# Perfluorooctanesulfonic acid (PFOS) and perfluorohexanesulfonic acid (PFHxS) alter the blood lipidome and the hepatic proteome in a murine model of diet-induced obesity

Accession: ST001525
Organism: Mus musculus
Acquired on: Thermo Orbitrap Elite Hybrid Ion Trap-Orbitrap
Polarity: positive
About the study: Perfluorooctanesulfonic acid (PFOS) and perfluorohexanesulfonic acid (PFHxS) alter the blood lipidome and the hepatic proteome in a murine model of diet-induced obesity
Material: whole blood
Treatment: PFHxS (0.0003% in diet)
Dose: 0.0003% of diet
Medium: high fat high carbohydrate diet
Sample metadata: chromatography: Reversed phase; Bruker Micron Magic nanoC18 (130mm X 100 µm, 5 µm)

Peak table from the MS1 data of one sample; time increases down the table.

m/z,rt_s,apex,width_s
424.897,227,3.8e3,21
430.853,227,1.7e3,26
554.854,227,1.0e3,20
364.974,228,1.6e3,17
436.870,228,8.7e2,11
470.873,228,8.4e2,28
432.067,230,8.5e2,37
454.901,231,2.8e3,29
560.871,231,2.1e3,21
494.932,234,1.1e3,24
873.201,240,4.1e3,30
799.182,240,2.1e3,31
596.132,240,1.6e3,137
401.984,240,9.5e2,63
1131.296,240,8.3e2,36
1111.288,244,1.8e4,30
815.214,244,1.6e4,31
1037.270,244,1.5e4,31
1185.307,244,1.0e4,30
741.195,244,7.9e3,35
1259.326,244,4.6e3,32
947.220,244,4.1e3,30
669.173,244,2.4e3,55
725.164,244,2.1e3,31
523.115,244,1.6e3,40
580.123,244,1.2e3,43
669.156,244,9.4e2,38
465.083,244,8.3e2,39
1260.327,248,6.3e3,30
651.145,248,4.5e3,36
1333.345,248,1.5e3,26
1299.362,248,9.6e2,28
633.150,248,9.6e2,39
1042.267,252,2.0e3,30
938.285,252,1.3e3,35
1056.274,252,1.1e3,36
1008.240,252,1.1e3,35
481.154,252,9.1e2,105
1130.294,252,9.0e2,28
1370.382,252,8.7e2,28
659.145,252,7.9e2,21
1146.325,255,1.5e4,30
776.232,255,9.4e3,32
908.238,255,4.8e3,31
983.257,255,3.7e3,30
1294.363,255,3.6e3,30
982.256,255,3.6e3,30
702.214,255,2.7e3,32
1012.303,255,2.5e3,30
628.195,255,2.4e3,33
834.220,255,1.3e3,30
1057.275,255,1.2e3,30
375.077,255,1.0e3,42
837.196,255,9.3e2,25
913.193,255,7.9e2,32
1072.307,257,1.0e4,30
850.251,257,9.7e3,32
1003.244,257,8.7e3,32
832.240,257,8.1e3,31
906.259,257,6.1e3,30
929.225,257,5.9e3,30
510.108,257,4.6e3,21
760.201,257,2.4e3,30
473.099,257,2.2e3,19
781.188,257,1.7e3,33
475.003,257,1.6e3,44
1151.281,257,1.5e3,25
547.117,257,1.1e3,21
597.133,257,1.0e3,45
1226.301,257,9.6e2,24
1220.344,260,7.7e3,30
776.580,260,3.8e3,12
734.569,260,3.6e3,11
980.278,260,3.3e3,30
1054.296,260,2.4e3,30
1152.281,260,1.9e3,30
855.206,260,1.7e3,36
585.126,260,1.6e3,21
1077.262,260,1.4e3,32
584.127,260,1.4e3,32
1227.300,260,1.2e3,30
621.136,260,1.2e3,24
939.286,260,1.0e3,32
1041.295,260,9.1e2,28
748.548,260,8.6e2,7
658.146,260,8.1e2,21
448.099,261,1.1e3,44
940.284,261,9.8e2,28
836.237,261,9.7e2,41
548.117,261,9.5e2,22
630.192,261,9.0e2,32
707.169,263,8.3e2,38
395.080,265,1.8e3,111
790.559,265,1.3e3,10
528.069,265,7.8e2,119
521.118,267,5.0e3,36
447.100,267,4.5e3,44
595.137,267,3.1e3,36
375.053,267,1.3e3,30
449.096,267,9.3e2,48
374.102,268,1.4e3,242
555.173,271,7.9e2,48
977.628,273,1.0e3,34
982.584,273,8.8e2,58
502.787,274,1.7e3,79
737.730,274,1.5e3,40
518.751,274,1.2e3,37
972.673,274,9.9e2,34
736.669,274,8.0e2,27
967.717,274,7.7e2,49
742.685,276,1.7e3,43
732.774,276,1.0e3,57
452.870,277,2.7e3,7
454.867,277,2.1e3,10
431.891,277,1.4e3,10
429.894,277,8.5e2,32
660.682,279,1.2e3,49
758.650,279,1.0e3,49
670.151,279,8.2e2,7
644.718,280,3.4e3,110
617.780,280,1.0e3,46
646.713,281,8.2e2,82
766.663,281,7.9e2,36
622.736,283,1.5e3,46
780.632,283,1.0e3,34
524.768,284,3.2e3,43
764.667,286,2.4e3,48
638.701,286,8.6e2,71
469.105,288,8.3e2,13
862.635,288,7.8e2,49
884.616,291,9.6e2,56
734.569,294,4.3e3,11
776.580,294,4.1e3,19
790.559,294,2.7e3,11
748.548,294,2.4e3,15
806.554,294,1.5e3,15
792.576,294,1.3e3,14
1002.285,298,9.0e3,21
1147.326,298,8.9e3,21
1221.345,298,5.2e3,21
1149.325,298,5.1e3,21
928.267,298,3.9e3,21
1075.307,298,3.0e3,21
595.137,298,2.2e3,21
473.099,298,2.0e3,38
799.183,298,1.8e3,16
980.278,298,1.8e3,21
584.627,298,1.3e3,35
1298.363,298,1.2e3,34
1054.296,298,1.0e3,49
669.156,298,8.3e2,36
924.270,303,2.3e4,21
1111.288,303,1.5e4,15
1003.244,303,1.2e4,15
1037.270,303,1.1e4,18
815.214,303,9.5e3,15
1185.307,303,8.7e3,15
929.225,303,8.0e3,18
1072.307,303,6.2e3,18
741.195,303,5.8e3,33
850.251,303,5.6e3,21
776.232,303,5.6e3,21
1260.326,303,5.4e3,12
947.220,303,4.4e3,16
1259.326,303,4.1e3,16
832.240,303,3.8e3,23
510.108,303,3.7e3,27
906.259,303,3.0e3,21
855.206,303,2.8e3,13
725.164,303,2.6e3,21
1151.280,303,2.5e3,15
521.118,303,2.4e3,39
908.238,303,2.4e3,31
781.188,303,2.3e3,18
1294.363,303,2.3e3,22
875.200,303,2.0e3,19
982.256,303,1.9e3,36
702.214,303,1.9e3,39
652.145,303,1.9e3,23
1335.344,303,1.8e3,16
653.141,303,1.6e3,12
1013.304,303,1.5e3,31
1226.301,303,1.5e3,25
1077.262,303,1.5e3,33
1012.304,303,1.4e3,19
760.201,303,1.2e3,23
1055.297,303,1.2e3,22
1333.345,303,1.1e3,31
982.277,303,1.0e3,36
707.169,303,8.0e2,33
544.118,309,8.1e2,38
430.888,314,2.0e4,13
428.891,314,1.0e4,13
450.873,314,2.8e3,9
456.864,314,2.0e3,11
436.879,314,1.5e3,18
389.251,314,1.5e3,11
984.255,314,1.4e3,55
473.599,314,1.3e3,24
584.127,314,1.3e3,29
